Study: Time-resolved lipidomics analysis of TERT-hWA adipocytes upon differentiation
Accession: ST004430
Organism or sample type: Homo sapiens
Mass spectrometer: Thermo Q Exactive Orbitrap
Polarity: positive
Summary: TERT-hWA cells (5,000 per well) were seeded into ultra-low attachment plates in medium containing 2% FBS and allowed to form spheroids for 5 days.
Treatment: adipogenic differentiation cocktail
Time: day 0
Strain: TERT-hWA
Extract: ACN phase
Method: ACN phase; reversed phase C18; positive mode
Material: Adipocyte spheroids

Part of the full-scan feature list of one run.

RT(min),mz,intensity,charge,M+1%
12.28,717.388,8.2e4,-,-
12.28,377.327,3.7e4,-,-
12.33,641.513,1.0e5,-,-
12.33,312.253,4.2e4,-,-
12.33,736.544,3.8e4,-,-
12.37,718.575,1.1e5,1,41
12.37,636.557,8.4e4,-,-
12.37,772.622,4.5e4,-,-
12.37,285.243,3.7e4,-,-
12.41,610.541,5.5e4,-,-
12.41,277.142,3.9e4,-,-
12.46,796.584,1.2e5,1,59
12.46,838.631,8.2e4,1,60
12.51,640.834,5.8e4,-,-
12.51,336.238,4.2e4,-,-
12.51,397.184,3.7e4,-,-
12.51,267.232,3.4e4,-,-
12.55,297.169,3.7e4,-,-
12.55,635.880,3.6e4,-,-
12.59,772.585,5.3e4,-,-
12.59,536.804,4.0e4,-,-
12.59,836.616,3.5e4,-,-
12.64,284.994,3.6e4,-,-
12.68,796.622,8.1e4,-,-
12.68,267.269,3.7e4,-,-
12.73,551.552,5.9e4,-,-
12.73,342.301,4.6e4,-,-
12.73,366.264,4.4e4,-,-
12.73,402.825,3.4e4,-,-
12.77,720.591,1.4e5,1,53
12.77,350.218,4.7e4,-,-
12.77,305.245,4.1e4,-,-
12.77,346.032,3.5e4,-,-
12.77,294.264,3.3e4,-,-
12.82,610.541,8.7e4,-,-
12.82,406.330,4.0e4,-,-
12.86,566.552,7.9e4,-,-
12.86,322.223,6.0e4,-,-
12.86,283.190,4.8e4,-,-
12.86,444.287,4.1e4,-,-
12.86,316.176,3.4e4,-,-
12.91,283.175,3.7e4,-,-
12.95,790.534,8.1e4,-,-
12.95,480.159,4.1e4,-,-
12.95,379.253,3.4e4,-,-
12.99,878.587,7.5e4,-,-
12.99,283.116,4.0e4,-,-
12.99,400.828,3.9e4,-,-
12.99,330.264,3.6e4,-,-
12.99,470.813,3.5e4,-,-
13.04,488.504,6.6e4,-,-
13.04,720.555,4.3e4,-,-
13.04,273.139,4.1e4,-,-
13.04,343.173,4.1e4,-,-
13.04,293.136,3.9e4,-,-
13.04,495.834,3.4e4,-,-
13.04,252.181,3.3e4,-,-
13.08,759.638,1.3e5,1,45
13.08,590.554,7.4e4,-,-
13.08,359.254,4.9e4,-,-
13.08,316.249,4.2e4,-,-
13.13,419.352,1.3e5,-,-
13.13,785.654,1.2e5,-,-
13.13,943.737,9.5e4,1,81
13.13,492.442,6.0e4,-,-
13.13,415.186,4.3e4,-,-
13.13,698.792,3.9e4,-,-
13.17,780.591,1.3e5,-,-
13.17,355.281,4.4e4,-,-
13.17,750.562,4.0e4,-,-
13.17,327.382,3.7e4,-,-
13.17,384.348,3.5e4,-,-
13.22,304.212,5.1e4,-,-
13.22,448.351,4.4e4,-,-
13.22,830.809,4.3e4,-,-
13.22,305.252,4.2e4,-,-
13.22,271.227,3.9e4,-,-
13.26,786.254,1.1e5,1,75
13.26,786.656,5.9e4,-,-
13.26,293.210,3.8e4,-,-
13.35,708.820,5.1e4,-,-
13.35,393.289,5.1e4,-,-
13.35,265.180,4.4e4,-,-
13.35,326.254,4.1e4,-,-
13.39,799.670,8.5e4,1,44
13.39,431.238,4.4e4,-,-
13.44,381.341,3.9e4,-,-
13.48,267.269,3.6e4,-,-
13.53,652.673,1.6e5,1,40
13.53,596.610,1.1e5,-,-
13.53,624.641,6.4e4,-,-
13.53,639.660,5.4e4,-,-
13.53,346.032,4.4e4,-,-
13.53,316.175,4.3e4,-,-
13.53,366.264,4.3e4,-,-
13.53,326.269,4.2e4,-,-
13.57,384.348,4.1e4,-,-
13.57,296.243,4.0e4,-,-
13.57,407.283,3.3e4,-,-
13.62,617.512,1.6e5,1,35
